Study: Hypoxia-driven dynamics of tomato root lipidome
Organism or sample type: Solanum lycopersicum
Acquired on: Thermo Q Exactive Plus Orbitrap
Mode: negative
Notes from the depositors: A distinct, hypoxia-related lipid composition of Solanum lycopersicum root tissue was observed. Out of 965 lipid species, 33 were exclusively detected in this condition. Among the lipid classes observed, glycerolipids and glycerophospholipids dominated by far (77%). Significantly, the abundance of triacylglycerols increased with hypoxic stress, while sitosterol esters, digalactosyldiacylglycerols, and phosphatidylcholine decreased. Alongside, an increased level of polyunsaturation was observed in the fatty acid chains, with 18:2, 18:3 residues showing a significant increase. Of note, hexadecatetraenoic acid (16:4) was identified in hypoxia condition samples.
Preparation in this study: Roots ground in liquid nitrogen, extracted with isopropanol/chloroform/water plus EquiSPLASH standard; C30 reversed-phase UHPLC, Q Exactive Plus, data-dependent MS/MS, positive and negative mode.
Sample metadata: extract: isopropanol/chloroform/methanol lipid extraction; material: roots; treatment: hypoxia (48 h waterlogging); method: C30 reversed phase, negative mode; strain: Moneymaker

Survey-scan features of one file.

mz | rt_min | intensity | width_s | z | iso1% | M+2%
221.8783 | 24.12 | 1.3e5 | 23 | - | - | -
218.8774 | 24.12 | 1.1e5 | 23 | - | - | -
117.9177 | 24.13 | 2.1e5 | 22 | - | - | -
136.8904 | 24.13 | 1.3e5 | 23 | - | - | -
319.8726 | 24.13 | 6.6e4 | 17 | - | - | -
159.8928 | 24.13 | 6.4e4 | 22 | - | - | -
117.9273 | 24.15 | 5.5e5 | 23 | - | - | -
213.9101 | 24.15 | 2.6e5 | 20 | - | - | -
160.9173 | 24.15 | 2.4e5 | 23 | - | - | -
100.9245 | 24.15 | 1.7e5 | 23 | - | - | -
336.8556 | 24.15 | 1.4e5 | 20 | 1 | 17 | 46
130.9277 | 24.15 | 1.3e5 | 11 | - | - | -
334.8546 | 24.15 | 1.0e5 | 20 | - | - | -
118.9351 | 24.15 | 8.4e4 | 24 | - | - | -
100.9447 | 24.15 | 6.7e4 | 15 | - | - | -
156.9799 | 24.16 | 4.4e5 | 25 | - | - | -
133.9223 | 24.16 | 2.9e5 | 22 | 1 | 10 | -
101.9323 | 24.16 | 2.0e5 | 22 | - | - | -
131.9143 | 24.16 | 1.3e5 | 23 | 1 | 11 | -
335.8560 | 24.16 | 7.5e4 | 19 | - | - | -
317.0058 | 24.16 | 6.7e4 | 20 | - | - | -
258.9007 | 24.18 | 4.8e5 | 21 | - | - | -
134.8934 | 24.18 | 4.5e5 | 22 | - | - | -
189.9203 | 24.18 | 2.2e5 | 24 | - | - | -
200.8582 | 24.18 | 2.1e5 | 20 | - | - | -
112.9800 | 24.18 | 2.0e5 | 6 | - | - | -
216.8791 | 24.18 | 1.9e5 | 23 | - | - | -
112.9462 | 24.18 | 1.7e5 | 9 | - | - | -
259.9005 | 24.18 | 1.3e5 | 19 | - | - | -
180.9723 | 24.18 | 1.1e5 | 25 | - | - | -
635.5621 | 24.18 | 1.1e5 | 5 | 1 | 32 | -
330.8569 | 24.18 | 8.9e4 | 21 | 1 | 12 | -
589.5564 | 24.18 | 8.2e4 | 7 | - | - | -
590.5599 | 24.18 | 5.9e4 | 6 | - | - | -
112.9802 | 24.20 | 1.7e5 | 11 | - | - | -
212.8490 | 24.20 | 8.5e4 | 22 | - | - | -
187.8880 | 24.22 | 6.4e4 | 23 | - | - | -
113.0227 | 24.24 | 1.9e5 | 5 | - | - | -
114.9327 | 24.25 | 1.7e5 | 5 | - | - | -
209.8493 | 24.25 | 6.3e4 | 12 | - | - | -
210.8483 | 24.25 | 5.9e4 | 21 | - | - | -
113.0231 | 24.27 | 2.0e5 | 4 | - | - | -
103.0386 | 24.29 | 1.4e5 | 59 | - | - | -
112.9803 | 24.30 | 1.6e5 | 9 | - | - | -
127.0387 | 24.33 | 6.3e4 | 4 | - | - | -
146.9223 | 24.33 | 1.8e5 | 34 | - | - | -
113.0228 | 24.33 | 1.7e5 | 3 | - | - | -
112.9801 | 24.33 | 1.1e5 | 7 | - | - | -
113.0228 | 24.41 | 1.6e5 | 2 | - | - | -
861.6780 | 24.42 | 6.0e4 | 9 | - | - | -
859.6669 | 24.44 | 2.5e5 | 6 | 1 | 59 | -
113.0220 | 24.45 | 1.2e5 | 6 | - | - | -
127.0387 | 24.49 | 6.9e4 | 10 | - | - | -
116.9199 | 24.52 | 5.6e5 | 5 | - | - | -
138.0184 | 24.52 | 1.6e5 | 55 | - | - | -
112.9466 | 24.52 | 1.1e5 | 8 | - | - | -
145.0494 | 24.54 | 2.3e5 | 46 | - | - | -
112.9808 | 24.54 | 1.8e5 | 6 | - | - | -
209.8492 | 24.54 | 1.0e5 | 24 | - | - | -
740.6780 | 24.54 | 6.9e4 | 6 | 1 | 64 | -
117.9349 | 24.55 | 5.0e5 | 16 | - | - | -
133.9223 | 24.55 | 2.5e5 | 35 | - | - | -
118.9255 | 24.55 | 1.4e5 | 35 | - | - | -
158.9897 | 24.55 | 1.1e5 | 48 | - | - | -
134.9205 | 24.55 | 8.2e4 | 16 | - | - | -
112.9799 | 24.56 | 2.1e5 | 13 | - | - | -
145.9256 | 24.56 | 6.1e4 | 35 | - | - | -
189.9203 | 24.58 | 1.9e5 | 38 | - | - | -
336.8556 | 24.59 | 2.2e5 | 32 | - | - | -
112.9444 | 24.59 | 1.8e5 | 7 | - | - | -
259.9006 | 24.59 | 1.5e5 | 31 | - | - | -
256.9062 | 24.59 | 7.9e4 | 21 | - | - | -
214.9087 | 24.59 | 7.8e4 | 31 | - | - | -
146.9265 | 24.59 | 6.1e4 | 31 | - | - | -
112.9798 | 24.60 | 1.8e5 | 4 | - | - | -
101.9323 | 24.60 | 1.8e5 | 34 | - | - | -
145.9300 | 24.60 | 9.5e4 | 37 | - | - | -
118.9352 | 24.60 | 8.0e4 | 32 | - | - | -
873.6827 | 24.60 | 6.7e4 | 6 | - | - | -
112.9457 | 24.61 | 2.1e5 | 18 | - | - | -
113.0231 | 24.63 | 2.4e5 | 13 | - | - | -
112.9895 | 24.68 | 8.6e4 | 21 | - | - | -
146.9223 | 24.70 | 1.4e5 | 36 | - | - | -
842.6647 | 24.70 | 7.3e4 | 7 | 1 | 51 | -
113.0227 | 24.74 | 2.4e5 | 4 | - | - | -
112.9801 | 24.74 | 2.0e5 | 13 | - | - | -
114.9884 | 24.74 | 1.5e5 | 54 | - | - | -
118.9228 | 24.75 | 2.8e5 | 32 | - | - | -
134.9205 | 24.75 | 6.3e4 | 18 | - | - | -
117.9350 | 24.76 | 5.6e5 | 9 | - | - | -
117.9273 | 24.76 | 5.3e5 | 35 | - | - | -
156.9799 | 24.76 | 4.0e5 | 42 | - | - | -
213.9101 | 24.76 | 2.8e5 | 31 | 1 | 15 | -
112.9802 | 24.76 | 2.0e5 | 19 | - | - | -
317.0058 | 24.76 | 8.3e4 | 22 | - | - | -
113.9248 | 24.78 | 2.9e5 | 35 | - | - | -
142.9278 | 24.78 | 2.6e5 | 21 | - | - | -
114.9327 | 24.78 | 2.4e5 | 35 | - | - | -
114.9884 | 24.78 | 1.6e5 | 24 | - | - | -
138.0184 | 24.78 | 1.5e5 | 38 | 1 | 11 | -
210.9158 | 24.78 | 1.5e5 | 32 | - | - | -
130.9277 | 24.78 | 1.2e5 | 34 | - | - | -
274.8958 | 24.78 | 8.2e4 | 31 | - | - | -
287.8660 | 24.78 | 7.3e4 | 34 | - | - | -
113.0229 | 24.82 | 2.4e5 | 18 | - | - | -
434.3721 | 24.83 | 1.1e5 | 37 | - | - | -
112.9807 | 24.86 | 1.7e5 | 18 | - | - | -
885.6827 | 24.87 | 2.8e5 | 5 | 1 | 59 | 20
433.3686 | 24.88 | 3.1e5 | 39 | - | - | -
113.0223 | 24.88 | 1.8e5 | 3 | - | - | -
873.6825 | 24.88 | 1.1e5 | 8 | 1 | 53 | 26
158.9897 | 24.88 | 1.1e5 | 11 | - | - | -
117.9350 | 24.89 | 4.6e5 | 11 | - | - | -
112.9462 | 24.89 | 1.7e5 | 4 | - | - | -
127.0387 | 24.90 | 9.2e4 | 30 | - | - | -
589.5566 | 24.92 | 7.7e4 | 6 | 1 | 45 | -
635.5620 | 24.92 | 6.1e4 | 7 | 1 | 39 | -
197.9624 | 24.94 | 2.3e5 | 14 | - | - | -
228.9054 | 24.94 | 2.2e5 | 34 | - | - | -
112.9450 | 24.94 | 1.9e5 | 9 | - | - | -
319.8726 | 24.94 | 9.3e4 | 6 | - | - | -
292.8678 | 24.94 | 6.1e4 | 9 | - | - | -
271.0160 | 24.95 | 3.8e5 | 29 | 1 | 6 | -
280.8983 | 24.95 | 2.6e5 | 6 | 1 | 11 | -
294.9503 | 24.95 | 2.4e5 | 14 | 1 | 15 | -
334.8547 | 24.95 | 1.7e5 | 8 | - | - | -
290.8657 | 24.95 | 1.2e5 | 34 | - | - | -
180.9722 | 24.95 | 1.0e5 | 33 | - | - | -
332.8550 | 24.95 | 8.2e4 | 9 | - | - | -
288.8648 | 24.95 | 8.1e4 | 30 | - | - | -
284.8670 | 24.95 | 7.6e4 | 32 | - | - | -
201.8583 | 24.95 | 6.1e4 | 8 | - | - | -
200.8582 | 24.97 | 2.6e5 | 9 | - | - | -
333.8558 | 24.97 | 1.5e5 | 10 | - | - | -
330.8569 | 24.97 | 1.3e5 | 8 | - | - | -
335.8560 | 24.97 | 1.1e5 | 8 | - | - | -
338.8576 | 24.97 | 1.1e5 | 8 | - | - | -
299.9190 | 24.97 | 6.3e4 | 35 | - | - | -
143.0702 | 25.02 | 6.8e4 | 491 | - | - | -
722.4710 | 25.04 | 6.5e4 | 11 | 2 | 99 | -
112.9460 | 25.06 | 1.6e5 | 5 | - | - | -
127.0386 | 25.08 | 6.2e4 | 7 | - | - | -
113.0231 | 25.10 | 2.1e5 | 11 | - | - | -
112.9802 | 25.10 | 1.6e5 | 13 | - | - | -
313.0785 | 25.10 | 7.0e4 | 6 | 1 | 21 | -
655.6036 | 25.10 | 6.0e4 | 7 | 1 | 55 | -
239.0593 | 25.12 | 1.4e5 | 5 | - | - | -
208.8481 | 25.12 | 9.1e4 | 23 | - | - | -
222.8776 | 25.18 | 5.2e5 | 9 | - | - | -
220.8769 | 25.18 | 3.5e5 | 9 | - | - | -
219.8781 | 25.18 | 3.3e5 | 9 | - | - | -
216.8790 | 25.18 | 3.0e5 | 10 | - | - | -
221.8782 | 25.18 | 2.3e5 | 8 | - | - | -
899.6980 | 25.18 | 2.2e5 | 7 | 1 | 55 | 26
224.8797 | 25.18 | 2.0e5 | 8 | - | - | -
218.8773 | 25.18 | 1.9e5 | 9 | - | - | -
190.8875 | 25.18 | 1.6e5 | 9 | - | - | -
146.9221 | 25.18 | 1.6e5 | 9 | - | - | -
184.8889 | 25.18 | 1.3e5 | 8 | 1 | 12 | 53
162.8923 | 25.18 | 1.1e5 | 11 | - | - | -
187.8879 | 25.18 | 1.0e5 | 9 | - | - | -
188.8869 | 25.18 | 9.9e4 | 11 | - | - | -
192.8895 | 25.18 | 7.6e4 | 9 | - | - | -
156.8937 | 25.18 | 7.0e4 | 10 | - | - | -
189.8881 | 25.18 | 6.6e4 | 9 | - | - | -
196.8781 | 25.18 | 6.4e4 | 8 | - | - | -
163.8392 | 25.20 | 6.4e4 | 5 | - | - | -
190.8585 | 25.20 | 5.9e4 | 7 | - | - | -
271.0159 | 25.22 | 4.7e5 | 7 | - | - | -
197.9624 | 25.22 | 3.0e5 | 7 | - | - | -
243.9528 | 25.22 | 7.9e4 | 12 | - | - | -
342.8549 | 25.22 | 6.8e4 | 11 | - | - | -
146.9647 | 25.22 | 6.0e4 | 7 | - | - | -
112.9798 | 25.26 | 1.9e5 | 9 | - | - | -
112.9445 | 25.26 | 1.6e5 | 2 | - | - | -
887.6980 | 25.28 | 4.6e5 | 6 | 1 | 60 | 17
146.9222 | 25.28 | 1.3e5 | 3 | - | - | -
145.0494 | 25.29 | 2.2e5 | 24 | - | - | -
731.6346 | 25.30 | 2.2e5 | 6 | 1 | 48 | 13
856.6794 | 25.30 | 1.1e5 | 7 | 1 | 58 | 16
639.5723 | 25.31 | 7.1e4 | 6 | 1 | 42 | -
112.9458 | 25.33 | 1.9e5 | 7 | - | - | -
667.6034 | 25.36 | 2.5e5 | 6 | 1 | 44 | 15
113.0228 | 25.36 | 2.4e5 | 16 | - | - | -
112.9883 | 25.36 | 2.2e5 | 335 | - | - | -
158.9814 | 25.36 | 6.0e4 | 11 | - | - | -
112.9801 | 25.37 | 2.0e5 | 23 | - | - | -
182.9877 | 25.37 | 1.2e5 | 775 | - | - | -
112.9446 | 25.41 | 1.9e5 | 9 | - | - | -
259.9005 | 25.42 | 1.7e5 | 16 | 1 | 10 | -
332.8548 | 25.42 | 8.5e4 | 17 | - | - | -
294.9502 | 25.44 | 2.7e5 | 10 | 1 | 12 | -
117.9176 | 25.44 | 1.9e5 | 22 | - | - | -
338.8575 | 25.44 | 9.3e4 | 18 | - | - | -
214.9087 | 25.44 | 7.9e4 | 18 | - | - | -
280.8982 | 25.45 | 2.8e5 | 9 | 1 | 10 | -
160.9172 | 25.45 | 2.8e5 | 49 | - | - | -
142.9277 | 25.45 | 2.4e5 | 34 | - | - | -
131.9143 | 25.45 | 1.4e5 | 35 | - | - | -
127.0386 | 25.45 | 6.4e4 | 12 | - | - | -
201.8582 | 25.46 | 6.4e4 | 16 | - | - | -
176.9123 | 25.46 | 6.1e4 | 22 | - | - | -
118.9228 | 25.50 | 2.6e5 | 20 | - | - | -
112.9448 | 25.50 | 1.9e5 | 3 | - | - | -
129.0544 | 25.50 | 9.7e4 | 686 | - | - | -
319.8725 | 25.50 | 7.5e4 | 9 | - | - | -
134.9204 | 25.50 | 6.2e4 | 9 | - | - | -
239.0594 | 25.50 | 6.1e4 | 6 | - | - | -
213.9101 | 25.52 | 2.9e5 | 19 | 1 | 11 | -
100.9244 | 25.52 | 1.7e5 | 19 | - | - | -
317.0057 | 25.52 | 8.9e4 | 16 | - | - | -
256.9061 | 25.52 | 8.2e4 | 16 | - | - | -
287.8660 | 25.52 | 8.0e4 | 26 | - | - | -
117.9349 | 25.53 | 5.6e5 | 31 | - | - | -
200.8581 | 25.53 | 3.1e5 | 16 | - | - | -
133.9223 | 25.53 | 2.5e5 | 14 | - | - | -
336.8555 | 25.53 | 2.3e5 | 18 | 1 | 14 | -
210.9157 | 25.53 | 1.7e5 | 16 | - | - | -
333.8557 | 25.53 | 1.6e5 | 17 | - | - | -
114.9884 | 25.53 | 1.5e5 | 438 | - | - | -
330.8568 | 25.53 | 1.4e5 | 16 | - | - | -
335.8559 | 25.53 | 1.1e5 | 18 | - | - | -
160.9781 | 25.53 | 9.5e4 | 28 | - | - | -
274.8957 | 25.53 | 9.2e4 | 18 | - | - | -
334.8545 | 25.54 | 1.8e5 | 18 | - | - | -
135.8935 | 25.56 | 9.4e4 | 22 | - | - | -
136.8903 | 25.57 | 2.4e5 | 33 | - | - | -
209.8492 | 25.57 | 1.3e5 | 25 | - | - | -
208.8481 | 25.57 | 1.3e5 | 11 | - | - | -
212.8490 | 25.59 | 1.9e5 | 21 | - | - | -
206.8501 | 25.59 | 1.2e5 | 22 | - | - | -
158.9897 | 25.59 | 9.8e4 | 37 | - | - | -
214.8509 | 25.59 | 8.1e4 | 22 | - | - | -
112.9806 | 25.60 | 2.0e5 | 21 | - | - | -
112.9807 | 25.60 | 1.9e5 | 7 | - | - | -
882.6953 | 25.60 | 7.0e4 | 7 | 1 | 66 | -
150.8884 | 25.60 | 6.6e4 | 33 | - | - | -
214.8458 | 25.60 | 6.4e4 | 23 | - | - | -
113.0235 | 25.62 | 2.0e5 | 3 | - | - | -
112.9446 | 25.63 | 1.7e5 | 2 | - | - | -
112.9891 | 25.63 | 1.6e5 | 6 | - | - | -
127.0386 | 25.64 | 6.1e4 | 7 | - | - | -
913.7137 | 25.68 | 4.0e5 | 6 | 1 | 62 | 21
146.9222 | 25.69 | 1.2e5 | 26 | - | - | -
887.6981 | 25.72 | 1.5e5 | 6 | 1 | 53 | 22
211.8500 | 25.74 | 6.6e4 | 21 | - | - | -
113.0237 | 25.75 | 2.0e5 | 15 | - | - | -
210.8483 | 25.75 | 1.3e5 | 21 | - | - | -
112.9442 | 25.76 | 1.2e5 | 9 | - | - | -
117.9349 | 25.78 | 4.8e5 | 62 | - | - | -
334.8545 | 25.78 | 1.3e5 | 11 | - | - | -
158.9897 | 25.78 | 9.8e4 | 21 | - | - | -
214.9086 | 25.78 | 6.5e4 | 54 | - | - | -
112.9804 | 25.80 | 2.3e5 | 19 | - | - | -
112.9455 | 25.80 | 2.2e5 | 21 | - | - | -
200.8581 | 25.80 | 2.1e5 | 9 | - | - | -
336.8555 | 25.80 | 2.1e5 | 9 | 1 | 12 | 38
333.8558 | 25.80 | 1.4e5 | 9 | - | - | -
259.9004 | 25.80 | 1.2e5 | 11 | - | - | -
330.8568 | 25.80 | 1.1e5 | 11 | - | - | -
335.8559 | 25.80 | 9.7e4 | 10 | - | - | -
332.8549 | 25.80 | 6.9e4 | 10 | - | - | -
239.0594 | 25.83 | 1.1e5 | 7 | - | - | -
235.0847 | 25.83 | 9.7e4 | 290 | - | - | -
149.9357 | 25.87 | 4.7e5 | 282 | - | - | -
220.8769 | 25.87 | 4.1e5 | 14 | - | - | -
219.8781 | 25.87 | 4.1e5 | 14 | - | - | -
216.8790 | 25.87 | 3.7e5 | 14 | - | - | -
224.8797 | 25.87 | 2.7e5 | 12 | - | - | -
261.9140 | 25.87 | 2.5e5 | 18 | - | - | -
162.8923 | 25.87 | 1.7e5 | 14 | - | - | -
163.8392 | 25.87 | 1.6e5 | 10 | - | - | -
188.8869 | 25.87 | 1.3e5 | 14 | - | - | -
156.8937 | 25.87 | 1.0e5 | 14 | - | - | -
147.9200 | 25.87 | 1.0e5 | 200 | - | - | -
236.0826 | 25.87 | 9.3e4 | 42 | 1 | 10 | -
129.9744 | 25.87 | 8.3e4 | 11 | - | - | -
192.8895 | 25.87 | 7.8e4 | 14 | - | - | -
161.8929 | 25.87 | 7.2e4 | 12 | - | - | -
189.8881 | 25.87 | 7.0e4 | 14 | - | - | -
134.9204 | 25.87 | 6.3e4 | 13 | - | - | -
157.0107 | 25.87 | 6.0e4 | 10 | - | - | -
218.8773 | 25.90 | 2.4e5 | 13 | - | - | -
190.8875 | 25.90 | 1.7e5 | 17 | - | - | -
146.9222 | 25.90 | 1.6e5 | 15 | - | - | -
165.8363 | 25.90 | 1.5e5 | 9 | - | - | -
264.9343 | 25.90 | 1.3e5 | 9 | - | - | -
293.0490 | 25.90 | 1.2e5 | 10 | - | - | -
184.8889 | 25.90 | 1.2e5 | 14 | - | - | -
241.8562 | 25.90 | 1.1e5 | 12 | - | - | -
170.8322 | 25.90 | 1.1e5 | 12 | - | - | -
190.8585 | 25.90 | 1.0e5 | 13 | - | - | -
342.8547 | 25.90 | 9.8e4 | 12 | - | - | -
160.8915 | 25.90 | 9.6e4 | 16 | - | - | -
341.8572 | 25.90 | 9.4e4 | 14 | - | - | -
183.8970 | 25.90 | 9.3e4 | 11 | - | - | -
173.8681 | 25.90 | 8.5e4 | 7 | - | - | -
144.0266 | 25.90 | 7.8e4 | 11 | - | - | -
127.0363 | 25.90 | 7.4e4 | 6 | - | - | -
329.9015 | 25.90 | 7.3e4 | 16 | - | - | -
243.8532 | 25.90 | 6.9e4 | 13 | - | - | -
251.8851 | 25.90 | 6.6e4 | 12 | - | - | -
192.8557 | 25.90 | 6.5e4 | 12 | - | - | -
164.8943 | 25.90 | 6.5e4 | 14 | - | - | -
224.9988 | 25.90 | 6.5e4 | 7 | - | - | -
194.9291 | 25.90 | 6.1e4 | 30 | - | - | -
168.8352 | 25.90 | 6.1e4 | 12 | - | - | -
294.9502 | 25.96 | 4.9e5 | 15 | 1 | 12 | -
154.9725 | 25.96 | 1.5e5 | 12 | - | - | -
195.0242 | 25.96 | 1.0e5 | 11 | - | - | -
280.8982 | 25.98 | 5.0e5 | 10 | - | - | -
116.9195 | 25.98 | 4.3e5 | 14 | - | - | -
146.9647 | 25.98 | 1.3e5 | 13 | - | - | -
260.9161 | 25.98 | 1.2e5 | 24 | - | - | -
272.0193 | 25.98 | 7.6e4 | 13 | - | - | -
319.8726 | 25.98 | 7.5e4 | 19 | - | - | -
234.9234 | 25.98 | 6.6e4 | 15 | - | - | -
281.8981 | 25.98 | 5.9e4 | 9 | - | - | -
243.9528 | 26.00 | 8.6e4 | 12 | - | - | -
913.7139 | 26.01 | 2.1e5 | 6 | 1 | 64 | 20
157.0495 | 26.01 | 7.4e4 | 1184 | - | - | -
116.9195 | 26.02 | 4.9e5 | 6 | - | - | -
901.7127 | 26.02 | 6.5e4 | 6 | 1 | 63 | -
113.0226 | 26.06 | 2.3e5 | 8 | - | - | -
112.9800 | 26.06 | 2.0e5 | 17 | - | - | -
336.8555 | 26.06 | 1.8e5 | 28 | - | - | -
274.8958 | 26.06 | 5.9e4 | 8 | - | - | -
239.0594 | 26.09 | 6.6e4 | 5 | - | - | -
212.8490 | 26.10 | 2.6e5 | 24 | - | - | -
209.8492 | 26.10 | 1.8e5 | 24 | - | - | -
116.9195 | 26.12 | 4.7e5 | 7 | - | - | -
208.8481 | 26.12 | 1.3e5 | 25 | - | - | -
214.8509 | 26.12 | 1.1e5 | 24 | - | - | -
214.8458 | 26.12 | 8.5e4 | 23 | - | - | -
135.8935 | 26.12 | 8.3e4 | 28 | - | - | -
211.8499 | 26.13 | 8.2e4 | 26 | - | - | -
210.8482 | 26.15 | 1.9e5 | 23 | - | - | -
206.8501 | 26.15 | 1.5e5 | 24 | - | - | -
927.7295 | 26.23 | 2.2e5 | 10 | 1 | 66 | -
113.0232 | 26.24 | 2.3e5 | 13 | - | - | -
695.6348 | 26.24 | 8.3e4 | 6 | 1 | 49 | -
112.9802 | 26.30 | 2.2e5 | 29 | - | - | -
131.0701 | 26.30 | 7.1e4 | 552 | - | - | -
915.7294 | 26.32 | 2.6e5 | 5 | 1 | 63 | 22
112.9874 | 26.33 | 1.9e5 | 59 | - | - | -
112.9457 | 26.34 | 2.1e5 | 7 | - | - | -
150.8884 | 26.34 | 7.2e4 | 25 | - | - | -
239.0594 | 26.34 | 6.0e4 | 5 | - | - | -
112.9808 | 26.37 | 1.4e5 | 19 | - | - | -
334.8545 | 26.37 | 1.3e5 | 29 | - | - | -
338.8575 | 26.37 | 7.6e4 | 27 | - | - | -
116.9194 | 26.39 | 5.1e5 | 9 | - | - | -
113.0224 | 26.41 | 2.0e5 | 15 | - | - | -
243.9528 | 26.41 | 8.8e4 | 22 | - | - | -
317.0057 | 26.41 | 8.2e4 | 21 | - | - | -
294.9502 | 26.43 | 3.9e5 | 17 | - | - | -
280.8982 | 26.43 | 3.3e5 | 14 | 1 | 12 | 4
227.9814 | 26.43 | 1.4e5 | 53 | - | - | -
116.9194 | 26.45 | 3.6e5 | 17 | - | - | -
154.9725 | 26.48 | 2.0e5 | 12 | - | - | -
927.7297 | 26.48 | 1.5e5 | 6 | 1 | 62 | -
144.0266 | 26.48 | 8.6e4 | 11 | - | - | -
397.8888 | 26.48 | 6.7e4 | 13 | - | - | -
172.8293 | 26.48 | 6.2e4 | 12 | - | - | -
146.9223 | 26.50 | 1.4e5 | 31 | - | - | -
146.9647 | 26.50 | 1.2e5 | 13 | - | - | -
157.0107 | 26.50 | 6.1e4 | 11 | - | - | -
221.8782 | 26.53 | 2.4e5 | 13 | - | - | -
165.8363 | 26.53 | 2.2e5 | 11 | - | - | -
264.9343 | 26.53 | 1.8e5 | 11 | - | - | -
293.0490 | 26.53 | 1.4e5 | 11 | - | - | -
799.6975 | 26.53 | 1.4e5 | 6 | 1 | 71 | 27
159.8928 | 26.53 | 1.1e5 | 13 | - | - | -
190.8585 | 26.53 | 9.5e4 | 13 | - | - | -
183.8969 | 26.53 | 9.1e4 | 11 | - | - | -
243.8533 | 26.53 | 8.2e4 | 12 | - | - | -
192.8556 | 26.53 | 7.7e4 | 11 | - | - | -
192.8896 | 26.53 | 7.7e4 | 13 | - | - | -
251.8850 | 26.53 | 7.4e4 | 11 | - | - | -
341.8573 | 26.53 | 6.6e4 | 12 | - | - | -
163.8392 | 26.56 | 2.2e5 | 11 | - | - | -
249.9636 | 26.56 | 2.1e5 | 12 | 1 | 19 | -
170.8322 | 26.56 | 1.7e5 | 12 | - | - | -
239.0594 | 26.56 | 1.5e5 | 6 | - | - | -
241.8562 | 26.56 | 1.3e5 | 12 | - | - | -
187.8879 | 26.56 | 1.3e5 | 13 | - | - | -
195.0242 | 26.56 | 1.3e5 | 12 | - | - | -
313.0785 | 26.56 | 1.1e5 | 8 | - | - | -
173.8681 | 26.56 | 1.1e5 | 11 | - | - | -
129.9745 | 26.56 | 1.0e5 | 11 | - | - | -
168.8352 | 26.56 | 1.0e5 | 12 | - | - | -
165.0398 | 26.56 | 7.6e4 | 9 | - | - | -
186.8871 | 26.56 | 7.5e4 | 12 | - | - | -
127.0363 | 26.56 | 7.5e4 | 11 | - | - | -
189.8881 | 26.56 | 7.2e4 | 17 | - | - | -
224.9987 | 26.56 | 7.2e4 | 9 | - | - | -
161.8929 | 26.56 | 6.3e4 | 15 | - | - | -
129.8779 | 26.56 | 6.2e4 | 10 | - | - | -
175.8652 | 26.56 | 6.2e4 | 10 | - | - | -
196.8781 | 26.56 | 6.1e4 | 18 | - | - | -
